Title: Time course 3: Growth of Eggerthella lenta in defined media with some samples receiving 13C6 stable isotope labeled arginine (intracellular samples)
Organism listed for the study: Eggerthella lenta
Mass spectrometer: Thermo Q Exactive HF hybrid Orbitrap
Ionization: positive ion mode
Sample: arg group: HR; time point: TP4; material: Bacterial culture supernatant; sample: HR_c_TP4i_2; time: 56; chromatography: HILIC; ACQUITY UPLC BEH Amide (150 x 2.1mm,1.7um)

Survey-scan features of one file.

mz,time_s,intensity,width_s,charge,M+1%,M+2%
180.150,481,4.1e4,10,-,-,-
134.019,482,9.9e4,3,-,-,-
93.074,482,1.2e5,6,-,-,-
158.024,482,1.2e5,6,-,-,-
211.963,482,1.1e5,3,-,-,-
217.129,482,8.6e4,2,-,-,-
159.027,482,4.8e4,26,-,-,-
195.123,482,4.7e4,10,-,-,-
114.091,483,3.1e5,11,-,-,-
159.969,483,1.3e5,23,-,-,-
132.105,483,5.5e4,18,-,-,-
139.050,483,4.2e4,5,-,-,-
95.049,484,2.3e5,9,-,-,-
147.077,484,6.9e4,4,-,-,-
170.129,484,6.4e4,41,-,-,-
180.990,484,5.3e4,11,-,-,-
219.048,485,5.3e4,33,-,-,-
213.968,485,4.3e4,22,-,-,-
75.100,486,3.4e5,8,-,-,-
70.065,486,2.6e5,3,-,-,-
118.069,486,4.3e4,10,-,-,-
195.123,486,4.1e4,13,-,-,-
241.101,487,4.0e5,9,1,13,-
214.146,487,2.9e5,15,1,12,-
88.076,487,1.9e5,7,-,-,-
174.128,487,6.7e4,104,-,-,-
214.133,487,6.0e4,25,-,-,-
139.963,487,4.8e4,18,-,-,-
140.962,487,4.2e4,18,-,-,-
214.035,487,1.9e5,2,-,-,-
215.081,487,8.4e4,14,-,-,-
196.219,487,6.1e4,16,-,-,-
314.850,487,5.1e4,7,-,-,-
199.976,487,4.9e4,14,-,-,-
196.150,487,4.9e4,8,-,-,-
121.966,487,4.0e4,23,-,-,-
287.889,487,3.9e4,6,-,-,-
197.168,488,9.2e4,32,-,-,-
60.045,489,2.9e5,4,-,-,-
95.049,489,2.3e5,5,-,-,-
216.081,489,1.1e5,25,1,19,-
214.105,489,3.5e5,13,-,-,-
129.102,489,2.7e5,5,-,-,-
196.180,489,1.9e5,8,-,-,-
196.180,489,1.6e5,10,-,-,-
198.196,489,6.5e4,4,-,-,-
196.184,489,6.1e4,8,-,-,-
265.198,490,4.3e4,5,-,-,-
129.066,490,2.4e5,3,-,-,-
293.119,490,8.8e4,3,-,-,-
198.174,490,4.2e4,6,-,-,-
189.124,491,1.6e5,2,-,-,-
146.027,491,1.2e5,5,-,-,-
456.066,491,1.0e5,5,-,-,-
163.054,491,9.4e4,5,-,-,-
182.082,491,7.1e4,5,-,-,-
74.062,491,7.1e4,2,-,-,-
95.060,491,4.5e4,5,-,-,-
180.125,492,5.7e5,3,-,-,-
412.102,492,2.7e5,4,1,19,49
293.043,492,2.2e5,5,-,-,-
175.108,492,1.9e5,3,-,-,-
249.017,492,1.3e5,5,-,-,-
216.134,492,1.2e5,3,-,-,-
202.106,492,1.1e5,3,-,-,-
217.119,492,8.3e4,3,-,-,-
119.086,492,6.4e4,13,-,-,-
78.042,492,5.2e4,5,-,-,-
214.204,492,5.0e4,32,-,-,-
587.080,492,4.1e4,3,-,-,-
84.045,492,2.7e5,4,-,-,-
434.084,492,2.5e5,5,1,15,43
121.063,492,2.1e5,4,-,-,-
411.094,492,1.8e5,4,-,-,-
112.087,492,1.7e5,5,-,-,-
315.025,492,1.6e5,6,-,-,-
204.991,492,1.2e5,5,-,-,-
433.076,492,1.1e5,4,-,-,-
333.149,492,1.0e5,4,-,-,-
585.080,492,7.4e4,2,-,-,-
607.061,492,6.1e4,4,-,-,-
416.098,492,5.1e4,4,-,-,-
295.044,492,4.5e4,4,-,-,-
438.080,492,4.4e4,4,-,-,-
70.065,493,2.9e5,18,-,-,-
173.092,493,1.8e5,3,-,-,-
205.089,493,6.7e4,5,-,-,-
196.187,493,5.7e4,4,-,-,-
196.100,493,4.9e4,2,-,-,-
90.055,493,4.2e5,7,1,5,-
203.114,493,3.4e5,3,1,8,-
175.119,493,2.9e5,7,-,-,-
75.100,493,2.6e5,6,-,-,-
100.112,493,1.6e5,16,-,-,-
208.131,493,7.5e4,2,-,-,-
139.050,493,4.8e4,12,-,-,-
292.035,493,4.4e4,5,-,-,-
115.087,494,6.3e5,8,-,-,-
87.092,494,4.9e5,32,-,-,-
164.030,494,4.2e5,8,1,7,-
95.049,494,2.3e5,6,1,9,-
122.081,494,2.1e5,8,-,-,-
214.143,494,1.4e5,3,-,-,-
214.972,494,1.4e5,7,-,-,-
213.213,494,1.3e5,7,-,-,-
305.070,494,8.3e4,7,-,-,-
184.072,494,7.8e4,4,-,-,-
198.177,495,2.4e5,19,-,-,-
219.991,495,1.3e5,9,-,-,-
233.107,495,1.1e5,8,-,-,-
293.944,495,5.2e4,8,-,-,-
220.170,495,5.2e4,39,-,-,-
200.074,495,5.0e4,38,-,-,-
165.064,495,4.8e4,4,-,-,-
214.126,495,6.0e4,6,-,-,-
148.043,495,4.9e4,3,-,-,-
127.073,495,4.0e4,30,-,-,-
111.092,496,1.6e5,57,-,-,-
241.972,496,9.1e4,6,-,-,-
263.955,496,4.8e4,8,-,-,-
208.180,496,4.0e4,21,-,-,-
102.128,497,2.0e5,4,-,-,-
161.092,497,1.8e5,3,-,-,-
92.037,497,1.6e5,5,-,-,-
140.143,497,8.0e4,3,-,-,-
60.045,498,3.5e5,9,-,-,-
119.069,499,2.9e5,6,-,-,-
95.049,499,2.5e5,6,-,-,-
196.162,499,2.6e5,19,-,-,-
223.150,499,1.3e5,3,-,-,-
76.039,499,1.0e5,6,-,-,-
197.947,499,4.6e4,4,-,-,-
239.150,499,4.4e4,7,-,-,-
198.177,500,2.5e5,15,-,-,-
214.971,500,1.4e5,3,-,-,-
159.027,500,4.1e4,5,-,-,-
175.108,501,9.1e4,3,-,-,-
162.114,501,5.6e4,3,-,-,-
90.055,501,5.1e5,13,-,-,-
214.071,501,3.7e5,9,-,-,-
214.148,501,3.1e5,19,-,-,-
88.076,501,2.0e5,13,-,-,-
197.168,501,7.5e4,8,-,-,-
196.221,501,6.7e4,38,-,-,-
196.152,501,6.5e4,15,-,-,-
60.045,502,3.5e5,7,-,-,-
214.112,502,2.1e5,8,-,-,-
107.967,502,6.4e4,15,-,-,-
75.100,502,2.2e5,5,-,-,-
124.087,502,1.4e5,118,-,-,-
98.071,502,1.2e5,87,-,-,-
214.977,502,8.3e4,7,-,-,-
119.086,502,6.9e4,10,-,-,-
90.977,502,6.8e4,14,-,-,-
216.073,502,5.3e4,7,-,-,-
121.966,502,4.4e4,15,-,-,-
233.122,503,7.1e4,6,-,-,-
214.134,503,5.6e4,9,-,-,-
148.112,503,5.0e4,10,-,-,-
157.134,503,4.9e4,6,-,-,-
236.939,503,4.1e4,13,-,-,-
114.091,503,3.2e5,26,-,-,-
102.128,503,2.1e5,41,-,-,-
216.081,503,1.0e5,9,1,20,29
118.069,503,4.5e4,7,-,-,-
214.972,504,1.4e5,5,-,-,-
213.213,504,1.3e5,9,-,-,-
197.168,504,8.2e4,5,-,-,-
167.154,504,6.9e4,20,-,-,-
214.211,504,4.7e4,29,-,-,-
195.123,504,4.7e4,7,-,-,-
183.989,504,4.0e4,22,-,-,-
319.114,505,1.8e5,3,-,-,-
214.064,505,1.7e5,16,-,-,-
97.969,505,1.3e5,42,-,-,-
214.152,505,1.1e5,5,-,-,-
139.988,505,8.2e4,16,-,-,-
327.032,505,7.7e4,3,-,-,-
78.042,505,4.4e4,13,-,-,-
135.081,506,8.1e4,105,-,-,-
214.204,507,4.7e4,4,-,-,-
223.988,507,8.8e4,32,-,-,-
304.894,507,5.5e4,11,-,-,-
214.109,508,3.2e5,8,-,-,-
215.081,508,8.9e4,10,-,-,-
198.174,508,7.3e4,8,-,-,-
196.187,508,5.7e4,9,-,-,-
199.975,508,5.6e4,15,-,-,-
214.067,509,2.7e5,7,-,-,-
196.159,509,2.0e5,34,-,-,-
198.181,509,1.3e5,8,-,-,-
214.116,509,1.1e5,6,-,-,-
158.024,509,1.1e5,8,-,-,-
231.103,509,7.9e4,45,-,-,-
215.078,509,4.3e4,10,-,-,-
231.111,509,1.3e5,7,-,-,-
197.168,509,9.1e4,11,-,-,-
157.084,509,6.0e4,17,-,-,-
156.150,509,5.1e4,3,-,-,-
210.018,510,5.2e4,3,-,-,-
